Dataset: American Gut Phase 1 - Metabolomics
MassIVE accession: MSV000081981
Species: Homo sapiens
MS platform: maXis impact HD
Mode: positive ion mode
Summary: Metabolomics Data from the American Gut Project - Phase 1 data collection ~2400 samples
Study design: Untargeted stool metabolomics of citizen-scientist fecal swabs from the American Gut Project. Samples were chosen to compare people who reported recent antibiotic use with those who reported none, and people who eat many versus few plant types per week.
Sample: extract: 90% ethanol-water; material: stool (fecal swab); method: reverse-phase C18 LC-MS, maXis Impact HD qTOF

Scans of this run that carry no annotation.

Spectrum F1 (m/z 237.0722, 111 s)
81.0337|11
107.0491|6
109.0725|6
123.0453|10
129.1030|6
130.1091|9
133.0850|11
137.1079|7
138.1113|9
146.0628|10
147.0450|9
159.1044|10
165.0301|13
183.0333|8
192.1162|6
193.0873|6
194.0857|7
195.0363|8
201.1195|14
211.1237|14
219.1764|5
226.9229|11
230.0210|6
237.0727|100

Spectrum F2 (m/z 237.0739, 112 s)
79.0563|9
84.0807|14
86.0966|7
89.0580|8
89.9161|11
119.0486|7
121.0823|6
129.1035|10
133.8216|6
148.1165|10
163.0064|6
163.1320|6
167.1617|6
177.1082|7
182.0902|6
183.0403|11
183.0618|9
186.1259|7
189.0625|9
191.1006|8
192.0626|6
195.0251|6
195.1149|9
209.0815|7
214.1269|8
220.0726|8
227.0198|12
237.0715|100

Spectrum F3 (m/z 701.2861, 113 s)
198.9350|8
213.0797|11
236.0588|9
264.0278|8
268.0636|11
283.1308|7
301.0673|10
311.1967|9
316.1695|10
317.0615|8
341.2296|8
360.0538|8
395.0421|9
433.0302|9
447.2443|13
463.1747|11
465.1607|8
500.9692|9
537.1658|12
547.1859|10
582.2612|9
597.2139|12
602.0300|8
629.2227|7
644.0219|8
684.1278|8
699.2515|7
701.2803|100

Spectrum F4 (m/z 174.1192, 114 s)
97.0635|7
109.0633|8
111.0793|9
112.0744|10
114.9731|10
128.1042|7
131.0556|9
131.1089|8
138.0923|23
150.0163|8
151.9376|5
156.0998|100

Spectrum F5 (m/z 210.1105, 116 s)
84.0442|5
89.0606|4
96.0421|4
98.0969|5
103.0749|7
116.0686|5
120.0797|10
137.0641|4
137.1001|4
141.0363|7
145.0659|7
146.0610|6
150.0627|5
162.0482|3
162.1084|3
164.0662|5
165.1015|11
175.1165|4
189.1138|5
190.0492|4
193.0982|9
194.0817|7
201.1070|5
203.1577|4
210.1116|100

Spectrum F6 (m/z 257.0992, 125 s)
84.0428|6
86.0951|20
88.0743|6
123.0456|4
133.0909|6
138.9867|4
140.0648|9
143.1151|4
156.1397|5
157.0255|4
165.1079|4
169.1001|6
170.0156|4
177.0723|6
188.0487|7
211.0495|4
220.1172|6
227.0848|4
229.0604|10
234.1207|8
238.1092|4
239.1183|6
240.0516|5
244.1555|4
249.1255|6
251.0193|4
251.0539|4
257.0987|100

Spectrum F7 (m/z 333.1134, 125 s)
84.0796|5
87.0584|5
127.0904|6
146.1755|7
149.0750|6
150.0628|5
152.0837|5
157.0949|5
160.0937|5
167.0776|5
174.1270|5
207.9818|5
211.0465|5
213.1061|7
217.1365|13
231.0940|5
267.2031|5
269.9805|6
273.1227|7
274.7962|5
277.0662|5
290.1628|6
291.0874|6
314.1757|8
316.1216|7
330.7431|5
331.1485|10
333.1154|100

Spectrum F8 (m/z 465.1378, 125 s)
125.0615|7
127.0389|8
136.9373|7
140.0727|7
143.0296|8
163.0414|10
181.0462|10
183.0849|13
197.1472|7
215.0923|7
220.0814|7
221.0825|9
224.0918|9
260.1048|8
301.1739|9
313.1715|8
322.1466|7
325.1468|10
331.1441|8
339.0953|8
354.1331|8
364.7062|7
365.2028|8
400.1476|8
462.2157|15
462.6989|7
463.1119|10
465.1384|100

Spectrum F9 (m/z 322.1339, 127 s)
84.0817|5
86.0941|3
121.9903|2
129.0745|3
139.0542|3
161.0620|3
207.0531|3
225.0352|2
230.1192|3
236.1064|2
247.0829|3
247.1210|2
256.1625|2
259.0434|3
261.0650|2
262.1353|6
265.1243|3
277.1111|2
292.1048|2
296.1710|3
302.0681|3
303.1395|4
304.1269|5
312.0515|3
319.9176|2
320.1398|100
320.1982|4
322.1342|23

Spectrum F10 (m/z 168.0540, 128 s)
84.9594|5
89.0618|6
113.0357|8
117.0339|10
118.9979|7
125.0637|9
125.9678|11
125.9909|9
126.0417|18
134.9700|5
139.0490|19
143.9934|5
144.9568|7
145.0385|10
146.0401|7
148.0585|20
150.0548|8
154.0647|9
163.0222|8
168.0532|100

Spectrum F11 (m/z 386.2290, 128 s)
87.0571|13
94.0285|7
108.0660|7
110.0732|13
146.0605|7
164.1013|7
174.1155|8
175.1069|7
182.0845|7
187.1138|12
193.0127|7
194.0845|13
214.0633|8
219.1322|8
226.1452|8
235.1091|10
267.0686|8
283.1814|8
297.9949|9
299.0052|7
315.1155|7
339.1834|8
340.2288|20
341.1516|9
345.1899|8
384.1503|14
384.2122|11
386.2304|100

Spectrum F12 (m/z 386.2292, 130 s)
97.0660|10
105.0712|9
112.0848|13
159.0919|10
164.0847|9
172.9930|10
173.0819|13
173.1235|9
175.0727|9
192.0999|9
201.1248|9
209.0886|9
235.8024|10
244.0647|9
262.0741|9
270.1815|10
277.1546|9
278.1027|10
297.1682|12
335.1050|9
338.1376|9
340.2260|44
341.1737|9
344.1286|11
356.6587|10
370.1309|10
384.2032|9
386.2274|100

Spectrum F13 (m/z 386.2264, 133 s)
87.0562|8
110.0700|10
130.0874|9
131.0525|8
137.1033|7
140.0675|8
141.1068|8
151.0406|8
151.0908|9
156.0752|13
163.0940|9
167.0603|7
168.0568|8
181.0939|7
194.0749|8
198.0487|7
200.0844|7
215.1421|10
267.0227|10
278.9692|11
288.0889|8
289.1844|8
322.1703|8
322.2190|11
340.2236|15
342.2231|7
368.1142|7
386.2280|100

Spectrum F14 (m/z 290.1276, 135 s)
84.0791|17
86.0976|9
98.0588|9
129.1012|28
130.1065|10
131.0985|8
136.0501|12
143.1159|8
144.1197|11
151.0769|8
153.0240|11
157.0968|17
158.0733|9
159.0062|10
159.0764|8
163.0844|9
192.1034|12
217.0760|12
220.0900|10
228.0613|9
244.1191|14
255.1578|11
267.1176|9
272.0872|9
274.1411|10
288.1370|11
288.2023|21
290.1282|100

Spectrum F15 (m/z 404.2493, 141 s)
87.0427|42
113.0584|20
131.0667|11
133.0652|9
175.0362|9
175.0928|20
175.1456|8
179.0806|9
217.0905|9
219.1223|24
228.0859|8
243.1391|10
263.1469|14
265.1653|8
281.1505|11
296.1324|10
307.1736|10
333.1684|8
338.1811|9
347.1794|18
351.2002|100
362.1516|8
385.1913|10
387.1142|9
388.1979|8
402.1823|18
402.7415|8
404.2457|21

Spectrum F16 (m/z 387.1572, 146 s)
89.0593|29
133.0855|29
177.1113|16
221.1377|4
265.1642|2
283.1748|3
327.2025|3
371.2273|100
372.2300|12

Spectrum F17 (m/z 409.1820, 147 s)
231.0831|2
363.1664|2
393.2146|2
407.1881|100
409.1828|96

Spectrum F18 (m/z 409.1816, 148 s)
349.1833|9
407.1884|100
409.1829|56

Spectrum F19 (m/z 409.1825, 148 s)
349.1825|10
407.1883|100
409.1842|16

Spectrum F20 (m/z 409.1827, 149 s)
349.1825|12
350.1875|2
407.1878|100
409.1879|13

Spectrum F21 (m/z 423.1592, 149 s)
101.0551|3
107.0703|4
124.0902|5
136.0728|4
153.8745|4
162.0915|6
177.0187|4
196.0934|4
214.1072|4
222.0182|4
247.0877|4
253.8536|4
267.1273|8
275.1768|4
292.0699|5
302.0223|6
306.1666|4
308.1580|5
309.7349|4
346.1605|5
363.1644|14
385.1835|4
394.1430|4
404.2159|4
406.1954|4
407.1747|6
421.1701|100
423.1604|72

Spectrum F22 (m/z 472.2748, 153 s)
87.0438|4
89.0581|4
111.0429|15
120.0798|4
127.0862|5
129.0523|6
129.1003|4
133.0844|21
137.0594|4
155.0695|4
169.0610|5
177.1111|9
180.0971|4
187.1043|5
195.1212|6
213.1636|4
235.1136|5
257.1252|4
262.1454|4
270.1283|4
305.1564|4
316.1574|5
425.4868|4
455.1206|5
455.2480|100
456.2474|22
457.2432|7
470.7746|4

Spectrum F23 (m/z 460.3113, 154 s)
87.0451|4
89.0588|5
99.0414|2
121.0859|2
127.0378|3
133.0850|20
136.0742|2
161.0400|3
177.1116|10
193.0693|3
195.0611|3
201.1252|3
212.1261|3
213.1632|3
225.0920|2
228.1302|2
233.1496|2
349.2114|2
376.1890|3
415.2558|52
416.2575|6
417.2625|3
425.1985|6
440.2277|2
443.2604|3
444.2102|2
458.1848|3
460.3104|100

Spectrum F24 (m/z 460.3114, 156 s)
89.0582|9
103.0388|6
104.0420|5
122.0683|4
133.0868|21
136.0740|6
161.0591|7
175.1167|5
177.1123|6
213.1221|11
221.1373|5
249.1089|5
250.1669|5
303.0971|5
309.0660|5
313.0338|5
371.2321|8
387.0531|5
397.2138|5
415.2548|85
416.2565|7
422.1954|4
435.2195|5
443.2089|29
444.2263|4
458.1188|4
458.1842|10
460.3107|100

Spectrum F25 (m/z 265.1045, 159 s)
81.0343|4
84.0816|4
86.0913|5
102.0937|4
119.0443|5
120.0571|4
133.9815|7
153.1003|4
156.9758|4
157.0909|6
159.0325|5
164.1138|4
175.1204|4
188.0818|6
193.1026|5
194.0850|5
206.0576|5
209.0732|5
209.1475|4
227.0917|4
228.1373|4
237.1364|4
239.1758|4
245.1278|4
246.1801|5
247.1443|4
247.1785|4
265.1030|100

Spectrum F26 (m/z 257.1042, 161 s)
122.0576|7
124.0475|7
130.0854|6
140.0278|8
145.0186|6
146.0423|11
147.0382|24
148.0365|8
160.0477|26
160.9908|10
176.9828|10
179.0013|7
181.0502|9
182.0620|9
183.0805|13
197.0885|10
203.0091|9
204.0710|11
205.0168|20
212.0805|22
222.1636|8
229.0987|7
240.1193|8
240.1629|10
247.0453|8
249.0430|16
255.1109|7
257.1026|100

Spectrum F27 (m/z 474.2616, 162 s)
87.0438|3
89.0593|40
103.0390|3
133.0855|40
177.1114|18
221.1379|5
265.1639|3
309.1904|2
371.2268|3
415.2539|2
459.2793|100
460.2833|14

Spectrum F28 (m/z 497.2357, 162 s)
437.2354|11
438.2398|2
495.2409|100
497.2361|23

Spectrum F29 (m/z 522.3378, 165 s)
87.0437|4
89.0594|45
90.0626|2
133.0853|45
134.0894|3
175.0958|2
177.1115|22
178.1137|2
221.1374|6
265.1642|4
309.1898|3
415.2557|2
459.2778|3
503.3058|100
504.3089|23
505.3106|5
520.3325|93
522.3392|5

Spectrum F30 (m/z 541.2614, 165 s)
87.0437|2
89.0596|5
133.0817|4
177.1146|2
349.1883|4
363.1627|2
403.0950|2
539.2664|68
541.2615|100

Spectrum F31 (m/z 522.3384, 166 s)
87.0441|3
89.0594|40
131.0695|2
133.0855|44
134.0892|3
177.1117|22
221.1381|8
265.1639|4
309.1905|3
353.2157|2
415.2531|2
459.2795|3
503.3061|100
504.3093|22
505.3106|6
520.3325|91
522.3369|5

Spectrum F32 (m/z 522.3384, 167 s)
87.0439|3
89.0593|40
90.0626|2
133.0854|42
134.0890|3
177.1115|20
221.1376|7
265.1643|4
309.1906|3
353.2162|2
415.2543|2
459.2805|2
503.3063|100
504.3089|21
505.3101|5
520.3325|94
522.3372|6

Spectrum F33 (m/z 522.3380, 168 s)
87.0439|3
89.0594|40
90.0638|3
133.0855|46
134.0885|3
177.1111|20
221.1376|6
265.1624|3
309.1897|3
415.2531|2
459.2792|3
503.3059|100
504.3098|22
505.3115|4
520.3326|94
522.3376|5

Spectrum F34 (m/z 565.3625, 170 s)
87.0437|3
89.0595|42
131.0701|2
133.0855|47
134.0888|3
177.1117|21
221.1378|7
265.1635|4
309.1891|3
353.2167|2
503.3067|3
547.3324|100
548.3358|27
549.3386|6
565.3621|42

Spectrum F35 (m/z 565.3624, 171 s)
87.0437|3
89.0594|38
131.0700|2
133.0856|47
134.0893|3
177.1119|22
178.1148|2
221.1380|9
265.1644|5
309.1900|4
353.2169|3
503.3065|3
547.3333|100
548.3363|27
549.3383|6
565.3623|41

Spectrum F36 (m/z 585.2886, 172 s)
525.2889|8
583.2214|2
583.2937|100
585.2900|58

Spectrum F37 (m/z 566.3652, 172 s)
87.0441|3
89.0594|34
133.0853|36
134.0897|3
177.1117|15
221.1380|5
309.1884|2
547.3325|66
548.3359|15
549.3388|3
564.3591|100
566.3635|6

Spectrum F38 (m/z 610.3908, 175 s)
89.0594|18
133.0855|22
177.1116|10
221.1379|4
265.1639|2
591.3590|46
592.3608|13
593.3646|3
608.3853|100
610.3904|7

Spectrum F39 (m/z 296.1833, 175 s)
80.0541|17
87.0409|3
89.0593|100
90.0620|8
102.0672|24
107.0708|4
111.0728|6
123.0785|2
124.0807|18
126.0702|2
131.0725|4
133.0851|96
146.0942|9
155.0993|24
164.1069|4
168.1087|3
177.1116|34
178.1149|3
199.1250|5
221.1381|7
251.1397|2

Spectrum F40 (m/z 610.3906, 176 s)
89.0595|21
133.0854|23
177.1116|11
221.1370|4
265.1636|2
591.3591|44
592.3619|13
593.3633|3
608.3853|100
610.3923|7

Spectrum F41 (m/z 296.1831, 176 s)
80.0547|31
87.0424|2
89.0594|85
90.0648|4
102.0678|24
107.0678|3
111.0726|4
123.0464|2
124.0799|20
126.0917|3
131.0690|4
133.0852|100
134.0895|10
142.0897|2
146.0934|13
155.0991|15
164.1031|4
175.0932|3
177.1111|39
178.1135|2
186.1145|3
195.1246|3
199.1241|7
203.1174|3
221.1404|7
223.1509|2
239.1487|4
283.1775|4

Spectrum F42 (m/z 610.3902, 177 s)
89.0594|19
133.0853|20
177.1116|9
221.1369|2
591.3585|43
592.3613|12
593.3638|2
608.3851|100
610.3909|7

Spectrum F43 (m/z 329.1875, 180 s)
87.0441|4
89.0589|100
90.0626|12
102.0656|4
124.0789|4
131.0694|7
133.0855|64
134.0894|14
144.0770|56
155.0971|5
166.0890|55
167.0917|3
173.0791|4
177.1105|17
178.1136|7
188.1039|34
199.0882|3
210.1193|10
213.1073|3
221.1385|12
222.1419|6
259.1149|3
266.1803|4
283.1712|7
295.0935|5
305.1543|3
327.1597|4
327.2085|4

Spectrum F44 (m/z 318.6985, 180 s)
80.0538|18
87.0427|7
89.0592|100
90.0636|2
102.0670|26
107.0699|4
111.0719|6
124.0799|22
126.0908|2
131.0677|2
133.0854|97
134.0900|5
146.0931|12
155.0989|24
164.1048|5
168.1067|5
177.1120|38
178.1144|3
196.0967|19
199.1246|7
221.1385|7
265.1651|2
283.1747|2

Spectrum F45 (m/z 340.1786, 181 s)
80.0560|1
89.0590|5
90.0599|1
126.0899|2
133.0887|3
136.0731|2
144.0788|1
150.0563|1
163.0517|1
164.0699|1
166.0895|2
169.0798|1
174.0734|1
177.1105|2
180.1023|1
182.0812|5
184.0762|1
188.1044|1
193.0706|1
207.0795|1
214.1057|1
251.0869|1
253.0728|1
287.1332|1
301.1268|1
329.6804|2
338.1738|3
340.1792|100

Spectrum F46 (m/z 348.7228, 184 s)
80.0542|6
87.0438|4
89.0593|100
90.0622|4
102.0669|11
107.0707|2
124.0811|11
131.0685|3
133.0855|87
134.0876|4
144.0754|5
146.0933|9
155.0994|27
164.1050|4
166.0880|9
168.1065|3
175.0944|3
177.1118|55
178.1157|4
188.1025|4
199.1249|15
210.1178|3
221.1393|22
243.1541|6
265.1637|5
283.1725|2
340.2095|14
340.7131|3

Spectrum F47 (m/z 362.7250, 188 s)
80.0549|19
87.0421|7
89.0595|98
90.0618|3
102.0679|27
107.0698|3
111.0719|7
124.0803|28
131.0694|4
133.0853|100
134.0883|6
142.0882|2
146.0942|15
155.0984|35
164.1054|7
168.1047|2
177.1125|53
178.1143|2
195.1211|2
199.1257|10
221.1384|17
243.1488|3
265.1599|3
283.1729|3

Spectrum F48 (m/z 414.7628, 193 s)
80.0551|8
87.0428|7
89.0600|100
90.0638|5
102.0667|8
124.0799|14
133.0855|100
144.0776|7
146.0922|5
155.0997|28
166.0913|7
168.1056|5
175.0955|4
177.1114|60
188.1053|9
199.1284|20
210.1155|4
221.1376|37
222.1406|5
243.1514|18
265.1642|10
283.1733|5
287.1779|4
309.1891|6
353.2108|5
406.2499|14
406.7511|8
413.2071|12

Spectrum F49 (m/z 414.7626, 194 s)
80.0543|7
87.0438|5
89.0591|100
102.0669|11
107.0663|3
124.0807|10
131.0680|8
133.0854|79
134.0894|5
144.0768|13
146.0946|5
155.0993|21
166.0917|9
175.0945|6
177.1117|59
188.1009|12
195.1228|4
199.1248|19
210.1146|7
221.1393|29
239.1477|4
243.1501|18
265.1660|8
283.1721|3
327.1941|3
406.2494|15
406.7513|3
413.2095|7

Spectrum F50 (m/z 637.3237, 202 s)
87.0442|3
89.0589|13
133.0852|15
155.0704|2
177.1126|7
269.1295|5
270.1344|3
271.1422|7
283.1739|2
284.1517|3
285.1596|8
329.1486|4
343.1651|57
344.1722|98
345.1770|22
346.1797|3
469.2565|18
470.2614|4
512.2382|10
513.2441|3
633.8427|13
634.3436|9
634.8442|5
635.3024|3
635.3441|3
637.3233|100

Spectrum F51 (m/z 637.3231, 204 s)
89.0589|5
133.0850|7
177.1120|2
180.1028|2
198.1148|1
211.1227|2
269.1285|2
270.1344|2
271.1436|5
283.1443|2
284.1531|3
285.1589|5
299.1735|2
329.1493|1
343.1648|37
344.1721|65
345.1756|13
346.1789|2
468.2527|2
469.2566|10
470.2593|3
512.2391|7
513.2402|3
633.8683|2
634.3537|1
635.3044|2
637.3235|100
